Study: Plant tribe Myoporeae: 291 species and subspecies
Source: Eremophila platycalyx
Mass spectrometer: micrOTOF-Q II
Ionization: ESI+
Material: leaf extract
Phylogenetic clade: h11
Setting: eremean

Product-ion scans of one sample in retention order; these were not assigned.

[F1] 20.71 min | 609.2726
515.254 (6), 531.237 (15), 532.248 (10), 549.279 (5), 550.256 (7), 559.240 (15), 591.255 (141), 592.262 (28), 593.265 (10), 593.410 (6), 609.268 (999)

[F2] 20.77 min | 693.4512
115.073 (82), 147.128 (57), 161.132 (95), 179.142 (85), 227.205 (49), 267.209 (86), 269.236 (94), 285.136 (68), 285.222 (232), 286.216 (57), 287.196 (49), 287.236 (97), 303.230 (999), 304.231 (138), 305.230 (66), 595.423 (50)

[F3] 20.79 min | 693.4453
67.054 (45), 96.096 (54), 121.101 (56), 123.115 (47), 135.111 (68), 149.134 (45), 161.132 (52), 161.163 (71), 179.140 (92), 191.142 (83), 257.270 (65), 259.210 (55), 267.208 (86), 268.214 (69), 269.216 (51), 275.229 (75), 283.211 (54), 285.222 (330), 286.259 (52), 303.233 (999), 304.238 (266), 305.293 (65)

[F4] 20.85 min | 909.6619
159.116 (48), 177.161 (81), 203.184 (91), 205.152 (137), 233.139 (53), 235.162 (81), 236.269 (52), 249.186 (122), 261.190 (45), 303.241 (61), 391.332 (147), 409.349 (679), 410.349 (218), 411.384 (48), 437.333 (390), 438.354 (230), 455.352 (999), 456.359 (283), 457.345 (87), 894.002 (57)

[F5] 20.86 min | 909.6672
163.149 (36), 177.162 (88), 203.180 (66), 205.168 (73), 245.187 (35), 288.195 (33), 303.238 (39), 303.285 (62), 407.322 (32), 409.348 (758), 410.341 (316), 410.437 (44), 411.362 (62), 411.397 (72), 437.341 (378), 438.343 (138), 439.394 (38), 455.352 (999), 456.354 (429), 457.368 (104), 892.603 (32)

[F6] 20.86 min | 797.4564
115.068 (38), 121.101 (40), 125.095 (38), 133.100 (59), 135.114 (48), 136.136 (47), 159.110 (47), 161.136 (41), 163.143 (41), 191.139 (36), 199.155 (41), 201.220 (44), 257.227 (43), 267.209 (66), 268.210 (46), 269.230 (196), 275.242 (38), 285.216 (124), 285.270 (48), 286.242 (40), 287.236 (323), 288.241 (90), 303.232 (999), 304.230 (233), 304.346 (44), 305.230 (62), 317.178 (38), 391.248 (488), 392.255 (67), 693.445 (36), 778.581 (41)

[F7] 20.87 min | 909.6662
163.155 (30), 177.161 (100), 201.161 (33), 203.175 (121), 205.161 (127), 205.260 (26), 206.159 (36), 227.188 (36), 247.171 (36), 249.182 (55), 250.187 (31), 259.216 (24), 391.331 (61), 409.345 (770), 410.349 (277), 411.355 (161), 437.338 (486), 438.347 (129), 447.221 (26), 455.351 (999), 456.353 (453), 457.347 (72), 486.315 (25), 621.976 (30), 909.654 (37)

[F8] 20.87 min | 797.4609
81.070 (76), 109.065 (44), 111.117 (49), 121.100 (85), 159.114 (49), 161.131 (58), 165.125 (71), 175.143 (71), 179.139 (95), 191.168 (76), 201.158 (47), 227.186 (80), 241.143 (60), 241.188 (45), 267.203 (71), 268.205 (75), 269.225 (252), 270.227 (75), 285.216 (184), 286.220 (65), 287.241 (470), 288.238 (165), 301.220 (64), 303.234 (999), 304.235 (343), 317.212 (70), 373.229 (50), 391.250 (648), 392.247 (237), 407.250 (67), 409.444 (49), 497.289 (46)

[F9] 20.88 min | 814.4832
95.084 (68), 109.065 (72), 203.187 (40), 260.212 (57), 269.222 (228), 285.211 (63), 285.274 (42), 287.237 (296), 288.244 (97), 303.231 (740), 304.233 (139), 373.250 (56), 391.250 (999), 392.248 (248), 393.245 (41), 407.236 (110), 408.259 (53), 495.261 (46), 797.501 (82), 798.460 (59)

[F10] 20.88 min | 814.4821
137.095 (42), 160.118 (34), 161.132 (41), 185.155 (35), 203.163 (39), 267.207 (30), 269.224 (188), 269.285 (39), 285.218 (61), 287.236 (279), 288.233 (61), 303.231 (623), 304.239 (125), 305.241 (41), 373.234 (42), 375.711 (34), 391.247 (999), 392.249 (209), 393.238 (84), 407.248 (119), 408.286 (38), 694.486 (32), 705.382 (35), 797.489 (63), 798.462 (55)

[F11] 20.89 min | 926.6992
177.163 (49), 409.331 (145), 410.337 (47), 410.379 (49), 437.339 (220), 438.310 (48), 455.353 (999), 456.351 (377), 457.343 (45), 472.378 (539), 473.371 (257), 473.439 (97), 667.998 (42), 909.694 (47), 924.256 (60)

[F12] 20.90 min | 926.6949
163.148 (29), 249.187 (38), 409.341 (99), 410.344 (54), 437.346 (267), 438.340 (76), 455.351 (999), 456.351 (254), 457.355 (34), 472.380 (509), 473.378 (177), 581.559 (40)
